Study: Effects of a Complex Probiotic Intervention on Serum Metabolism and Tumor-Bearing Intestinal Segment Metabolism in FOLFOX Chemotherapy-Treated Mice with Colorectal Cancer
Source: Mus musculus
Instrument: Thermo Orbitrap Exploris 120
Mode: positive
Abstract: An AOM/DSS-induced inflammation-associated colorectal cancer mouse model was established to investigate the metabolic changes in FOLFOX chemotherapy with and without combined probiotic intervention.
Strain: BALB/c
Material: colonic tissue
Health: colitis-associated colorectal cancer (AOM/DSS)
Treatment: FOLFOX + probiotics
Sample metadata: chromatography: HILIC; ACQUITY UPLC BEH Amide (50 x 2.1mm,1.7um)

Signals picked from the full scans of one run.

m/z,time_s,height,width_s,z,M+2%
347.043,230,1.4e5,4,-,-
134.081,230,1.2e5,9,-,-
132.066,230,9.2e4,16,-,-
113.046,230,7.9e4,15,-,-
123.091,230,7.6e4,15,-,-
178.008,231,1.1e6,7,1,-
134.045,231,8.0e5,7,-,-
91.050,231,4.3e5,16,-,-
193.982,231,2.7e5,7,-,-
218.124,231,1.2e5,3,-,-
333.028,231,1.2e5,5,-,-
73.084,231,1.2e5,31,-,-
88.039,231,1.2e5,13,-,-
239.983,231,9.7e4,8,-,-
158.081,231,8.1e4,12,-,-
199.990,232,4.9e5,8,-,-
331.209,232,4.4e5,5,1,-
303.130,232,3.1e5,4,-,-
215.964,232,2.2e5,8,-,-
258.144,232,2.2e5,4,-,-
430.205,232,2.1e5,4,-,-
324.097,232,1.7e5,3,-,-
284.968,232,1.6e5,8,-,-
300.942,232,1.5e5,8,-,-
220.118,232,1.4e5,4,-,-
297.967,232,1.4e5,9,-,-
238.017,232,1.4e5,9,-,-
156.102,232,1.3e5,4,-,-
259.999,232,1.1e5,11,-,-
278.960,232,1.0e5,5,-,-
255.957,232,6.8e4,8,-,-
361.183,232,1.0e6,4,1,-
219.097,232,8.2e5,3,-,-
162.076,232,1.7e5,5,-,-
178.992,232,1.3e5,9,-,-
186.123,232,1.1e5,33,-,-
235.129,232,9.0e4,9,-,-
216.035,232,7.9e4,7,-,-
158.156,232,7.8e4,12,-,-
350.016,232,6.8e4,10,-,-
306.155,233,6.3e5,2,-,-
276.166,233,6.1e5,8,1,-
129.102,233,4.2e5,51,-,-
276.155,233,2.1e5,3,-,-
348.070,233,2.0e5,6,-,-
172.071,233,8.4e4,4,-,-
417.246,233,7.7e4,4,-,-
200.032,234,5.1e5,3,-,-
349.017,234,4.5e5,4,-,-
243.995,234,3.6e5,3,-,-
256.094,234,3.5e5,5,1,-
192.098,234,2.2e5,8,-,-
370.999,234,2.0e5,4,-,-
351.013,234,1.7e5,3,-,-
272.172,234,9.6e4,5,-,-
184.003,234,8.8e4,10,-,-
168.025,234,7.0e4,10,-,-
372.995,234,6.5e4,3,-,-
235.092,235,3.2e5,4,-,-
302.146,235,1.1e5,4,-,-
266.173,235,7.5e4,15,-,-
276.119,235,6.2e5,3,-,-
142.948,235,2.3e5,16,-,-
123.941,235,1.8e5,16,-,-
217.082,235,1.5e5,5,-,-
180.904,235,1.2e5,12,-,-
218.077,236,1.8e5,3,-,-
200.023,236,1.1e5,32,-,-
220.925,236,9.7e4,15,-,-
158.922,236,9.4e4,15,-,-
205.118,236,8.6e4,5,-,-
94.929,236,8.0e4,15,-,-
381.213,236,7.7e4,7,-,-
120.081,237,2.2e5,32,-,-
241.129,237,2.2e5,5,-,-
282.035,237,2.1e5,5,-,-
304.017,237,1.0e5,3,-,-
352.055,237,8.9e4,7,-,-
250.177,237,8.5e4,15,-,-
172.922,237,8.4e4,6,-,-
206.027,237,7.4e4,10,-,-
98.096,237,7.2e4,15,-,-
150.940,237,6.8e4,5,-,-
165.001,237,6.6e4,13,-,-
139.914,237,6.5e4,10,-,-
285.119,238,9.0e5,5,-,-
122.081,238,8.2e5,16,-,-
231.109,238,5.5e5,5,-,-
355.092,238,3.9e5,4,-,-
210.133,238,2.5e5,5,-,-
330.073,238,2.2e5,8,-,-
377.074,238,1.9e5,3,-,-
134.966,238,1.9e5,5,-,-
110.071,238,1.9e5,14,-,-
300.155,238,1.8e5,4,-,-
343.209,238,1.7e5,5,-,-
139.050,238,1.6e5,28,-,-
137.107,238,1.4e5,32,-,-
112.062,238,1.4e5,33,-,-
290.207,238,1.3e5,4,-,-
156.948,238,1.1e5,5,-,-
266.123,238,8.5e4,6,-,-
447.220,238,7.1e4,5,-,-
231.097,238,8.9e5,3,-,-
164.920,238,8.3e5,3,-,-
306.075,238,6.9e5,5,1,-
205.082,238,5.4e5,3,-,-
180.894,238,5.4e5,3,-,-
345.084,238,4.7e5,4,-,-
303.130,238,4.0e5,3,-,-
177.033,238,3.9e5,3,-,-
430.704,238,3.6e5,4,-,-
229.118,238,2.7e5,3,-,-
271.104,238,2.6e5,3,-,-
262.176,238,1.9e5,3,-,-
367.198,238,1.6e5,5,-,-
274.103,238,1.5e5,4,-,-
284.085,238,1.3e5,5,-,-
247.093,238,1.2e5,16,-,-
323.102,238,1.1e5,4,-,-
341.182,238,8.7e4,9,-,-
262.888,239,8.2e5,2,-,-
262.103,239,3.4e5,5,-,-
266.160,239,2.4e5,3,-,-
204.098,239,2.4e5,7,-,-
382.837,239,2.2e5,2,-,-
297.897,239,1.1e5,2,-,-
280.858,239,1.0e5,2,-,-
288.065,239,1.0e5,3,-,-
478.009,241,1.1e6,3,-,-
230.995,241,7.8e5,3,-,-
822.991,241,5.1e5,3,-,-
709.994,241,3.7e5,3,-,-
595.000,241,3.2e5,3,-,-
597.959,241,3.0e5,4,-,-
712.953,241,2.8e5,4,-,-
465.924,241,2.1e5,4,1,36
250.017,241,2.0e5,3,-,-
942.940,241,1.6e5,3,-,-
827.946,241,1.4e5,3,-,-
695.914,241,1.4e5,3,-,-
481.903,241,1.3e5,4,-,-
580.918,241,1.1e5,3,-,-
596.898,241,9.3e4,3,-,-
711.891,241,8.5e4,3,-,-
714.949,241,7.2e4,3,-,-
350.945,241,6.8e4,3,-,-
599.955,241,6.5e4,3,-,-
252.977,241,5.5e5,4,-,-
367.971,241,3.2e5,4,-,-
482.965,241,3.1e5,4,-,-
235.950,241,2.5e5,4,-,-
366.909,241,1.4e5,4,-,-
268.951,241,1.2e5,4,-,-
220.916,241,1.1e5,7,-,-
565.138,242,1.2e5,4,-,-
264.039,242,9.4e4,3,-,-
202.997,243,3.4e5,6,1,17
294.836,243,3.3e5,4,-,-
240.906,243,2.1e5,4,-,-
174.886,243,2.0e5,4,-,-
280.858,243,1.5e5,4,-,-
191.066,243,1.4e5,4,-,-
219.097,243,1.4e5,4,-,-
204.086,243,1.3e5,4,-,-
371.864,243,1.0e5,2,-,-
256.880,243,8.8e4,5,-,-
244.023,243,8.8e4,7,-,-
289.114,243,8.1e4,3,-,-
396.914,243,8.1e4,3,-,-
491.812,243,8.0e4,2,-,-
112.039,243,7.3e4,101,-,-
278.862,244,1.1e6,4,-,-
226.084,244,1.0e6,4,1,-
276.119,244,9.2e5,4,1,-
158.912,244,8.5e5,5,-,-
398.811,244,4.1e5,4,-,-
128.070,244,3.7e5,37,-,-
382.837,244,3.6e5,3,-,-
218.974,244,3.1e5,6,-,-
262.103,244,2.2e5,4,-,-
229.118,244,2.0e5,5,-,-
272.088,244,1.8e5,4,-,-
249.108,244,1.8e5,4,-,-
414.785,244,1.7e5,4,-,-
345.084,244,1.7e5,7,-,-
297.897,244,1.6e5,4,-,-
336.087,244,1.5e5,3,-,-
264.883,244,1.2e5,4,-,-
281.920,244,1.2e5,4,-,-
89.034,244,1.1e5,22,-,-
204.098,244,1.1e5,4,-,-
144.934,244,7.9e4,5,-,-
138.055,244,6.5e4,51,-,-
164.920,244,8.7e5,7,-,-
154.074,244,7.8e5,6,-,-
120.065,244,5.9e5,15,-,-
174.087,244,5.5e5,36,-,-
84.044,244,4.2e5,6,-,-
176.103,244,2.7e5,7,-,-
